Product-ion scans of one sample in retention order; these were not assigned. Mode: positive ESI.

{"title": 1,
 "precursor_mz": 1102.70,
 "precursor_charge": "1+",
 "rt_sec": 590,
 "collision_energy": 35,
 "mz_array": [485.23, 486.25, 647.28, 648.22, 665.26, 666.34, 1043.38, 1044.42, 1083.57, 1084.61],
 "intensity_array": [22, 16, 21, 16, 100, 60, 13, 15, 12, 28]}

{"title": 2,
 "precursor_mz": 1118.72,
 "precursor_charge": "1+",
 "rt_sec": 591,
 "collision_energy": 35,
 "mz_array": [762.15],
 "intensity_array": [100]}

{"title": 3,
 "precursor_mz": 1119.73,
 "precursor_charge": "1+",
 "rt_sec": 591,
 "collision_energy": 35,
 "mz_array": [609.43],
 "intensity_array": [100]}

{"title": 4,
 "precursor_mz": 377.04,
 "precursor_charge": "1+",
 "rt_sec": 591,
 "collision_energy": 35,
 "mz_array": [307.98, 308.97],
 "intensity_array": [29, 100]}

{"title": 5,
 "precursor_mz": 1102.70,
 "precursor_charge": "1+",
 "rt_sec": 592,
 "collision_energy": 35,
 "mz_array": [485.24, 486.21, 607.39, 647.28, 648.30, 665.25, 666.37, 892.39, 1044.53, 1084.64],
 "intensity_array": [19, 28, 11, 25, 26, 100, 96, 11, 33, 42]}

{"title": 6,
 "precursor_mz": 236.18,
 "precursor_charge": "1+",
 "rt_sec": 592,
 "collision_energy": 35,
 "mz_array": [86.15, 87.13],
 "intensity_array": [100, 56]}

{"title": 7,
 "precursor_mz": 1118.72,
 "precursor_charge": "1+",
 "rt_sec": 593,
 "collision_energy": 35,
 "mz_array": [650.39, 679.05],
 "intensity_array": [100, 28]}

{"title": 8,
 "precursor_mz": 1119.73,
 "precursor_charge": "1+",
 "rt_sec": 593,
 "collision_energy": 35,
 "mz_array": [485.51, 1055.75, 1101.20],
 "intensity_array": [94, 100, 62]}

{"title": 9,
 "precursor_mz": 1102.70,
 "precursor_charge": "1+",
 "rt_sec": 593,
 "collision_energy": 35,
 "mz_array": [485.27, 486.30, 647.29, 648.33, 665.22, 666.25, 892.49, 1044.38, 1083.62, 1084.60],
 "intensity_array": [28, 22, 25, 25, 100, 75, 15, 22, 16, 44]}

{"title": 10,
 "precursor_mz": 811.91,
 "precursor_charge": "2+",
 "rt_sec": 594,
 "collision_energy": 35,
 "mz_array": [666.40, 680.28, 681.05, 722.84, 736.97, 737.93, 788.64, 794.25, 1066.48, 1165.55],
 "intensity_array": [13, 38, 16, 8, 100, 11, 16, 7, 6, 16]}

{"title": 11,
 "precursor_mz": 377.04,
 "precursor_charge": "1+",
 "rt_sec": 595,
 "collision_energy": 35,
 "mz_array": [307.99, 309.01],
 "intensity_array": [33, 100]}

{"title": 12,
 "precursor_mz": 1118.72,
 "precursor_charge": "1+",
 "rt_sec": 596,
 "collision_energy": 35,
 "mz_array": [478.12, 648.39, 666.44],
 "intensity_array": [36, 100, 13]}

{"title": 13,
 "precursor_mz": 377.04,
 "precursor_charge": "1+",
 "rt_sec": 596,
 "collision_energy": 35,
 "mz_array": [308.06, 309.04],
 "intensity_array": [41, 100]}

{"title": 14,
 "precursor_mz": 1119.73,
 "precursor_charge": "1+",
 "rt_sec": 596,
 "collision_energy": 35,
 "mz_array": [844.13, 1064.79, 1086.41],
 "intensity_array": [13, 17, 100]}

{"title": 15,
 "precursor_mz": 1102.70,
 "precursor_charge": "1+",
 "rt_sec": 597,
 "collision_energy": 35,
 "mz_array": [485.34, 486.34, 607.25, 647.31, 648.39, 665.23, 666.33, 1044.48, 1083.83, 1084.60],
 "intensity_array": [23, 21, 13, 28, 31, 81, 100, 36, 16, 44]}

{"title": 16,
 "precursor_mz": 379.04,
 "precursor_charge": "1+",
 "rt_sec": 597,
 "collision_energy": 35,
 "mz_array": [310.14, 311.02],
 "intensity_array": [40, 100]}

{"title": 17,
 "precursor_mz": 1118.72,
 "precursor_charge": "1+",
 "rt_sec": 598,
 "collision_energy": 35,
 "mz_array": [681.31, 962.79, 1060.75],
 "intensity_array": [52, 62, 100]}

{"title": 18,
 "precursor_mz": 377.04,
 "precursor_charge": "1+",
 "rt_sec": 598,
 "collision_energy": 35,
 "mz_array": [308.01, 309.00],
 "intensity_array": [32, 100]}

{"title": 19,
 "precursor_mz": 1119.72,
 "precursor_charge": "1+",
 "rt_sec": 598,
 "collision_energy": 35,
 "mz_array": [911.47, 1059.69],
 "intensity_array": [100, 65]}

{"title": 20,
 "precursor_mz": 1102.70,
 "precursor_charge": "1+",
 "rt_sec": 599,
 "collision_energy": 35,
 "mz_array": [485.25, 486.31, 647.23, 648.33, 665.25, 666.31, 892.37, 1044.43, 1083.59, 1084.68],
 "intensity_array": [19, 21, 33, 26, 100, 78, 15, 22, 23, 41]}

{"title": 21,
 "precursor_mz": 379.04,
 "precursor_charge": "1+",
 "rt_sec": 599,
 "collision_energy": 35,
 "mz_array": [310.05, 310.97],
 "intensity_array": [36, 100]}

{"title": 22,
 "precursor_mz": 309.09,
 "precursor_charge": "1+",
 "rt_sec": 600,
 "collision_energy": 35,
 "mz_array": [144.00, 144.99, 162.08, 163.09, 179.06, 180.06, 233.10, 234.12, 291.08],
 "intensity_array": [3, 3, 24, 27, 89, 100, 6, 24, 10]}

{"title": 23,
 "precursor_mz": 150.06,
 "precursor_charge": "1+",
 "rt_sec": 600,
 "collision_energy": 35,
 "mz_array": [104.15, 133.06],
 "intensity_array": [33, 100]}

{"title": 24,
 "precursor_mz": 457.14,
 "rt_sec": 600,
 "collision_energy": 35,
 "mz_array": [178.10, 243.10, 308.02, 323.28, 352.09, 390.80, 398.07, 415.81, 439.15, 440.17],
 "intensity_array": [27, 58, 67, 34, 40, 37, 22, 100, 51, 26]}

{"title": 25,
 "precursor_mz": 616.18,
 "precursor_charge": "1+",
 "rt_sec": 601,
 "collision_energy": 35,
 "mz_array": [179.09, 219.17, 291.21, 308.11, 309.21, 358.29, 448.18, 451.23, 517.62, 598.37],
 "intensity_array": [8, 13, 9, 100, 79, 13, 9, 8, 9, 30]}

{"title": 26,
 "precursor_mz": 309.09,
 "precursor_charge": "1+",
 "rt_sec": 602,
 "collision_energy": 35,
 "mz_array": [144.11, 162.04, 163.06, 179.09, 180.08, 233.03, 234.00, 291.17, 292.22],
 "intensity_array": [3, 25, 21, 83, 100, 8, 29, 10, 3]}

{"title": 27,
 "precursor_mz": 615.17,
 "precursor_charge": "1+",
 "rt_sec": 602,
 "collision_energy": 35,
 "mz_array": [233.09, 308.13, 448.50, 449.31, 450.40, 485.76, 579.02, 597.09, 606.01],
 "intensity_array": [4, 100, 4, 19, 8, 4, 4, 9, 4]}

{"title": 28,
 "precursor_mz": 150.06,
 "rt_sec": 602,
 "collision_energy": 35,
 "mz_array": [104.10, 133.06],
 "intensity_array": [34, 100]}

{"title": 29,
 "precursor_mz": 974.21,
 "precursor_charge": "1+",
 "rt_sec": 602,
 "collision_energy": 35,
 "mz_array": [308.20, 614.69, 615.33, 811.00, 937.19],
 "intensity_array": [100, 19, 4, 6, 4]}

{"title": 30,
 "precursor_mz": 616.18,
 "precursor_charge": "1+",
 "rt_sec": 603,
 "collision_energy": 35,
 "mz_array": [302.05, 308.18, 309.15, 358.20, 374.27, 413.00, 501.55, 581.41, 597.80, 598.49],
 "intensity_array": [35, 80, 42, 55, 57, 39, 45, 100, 43, 73]}

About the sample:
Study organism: Brassica oleracea var. capitata
Instrument: LTQ-FT (Thermo Fisher Scientific)
Sample: treatment: 6t compost; organism: Brassica oleracea var. capitata; cultivar: YR Seisyun; tissue: leaf
Dataset: Effect of compost for cabbage metabolites
Accession: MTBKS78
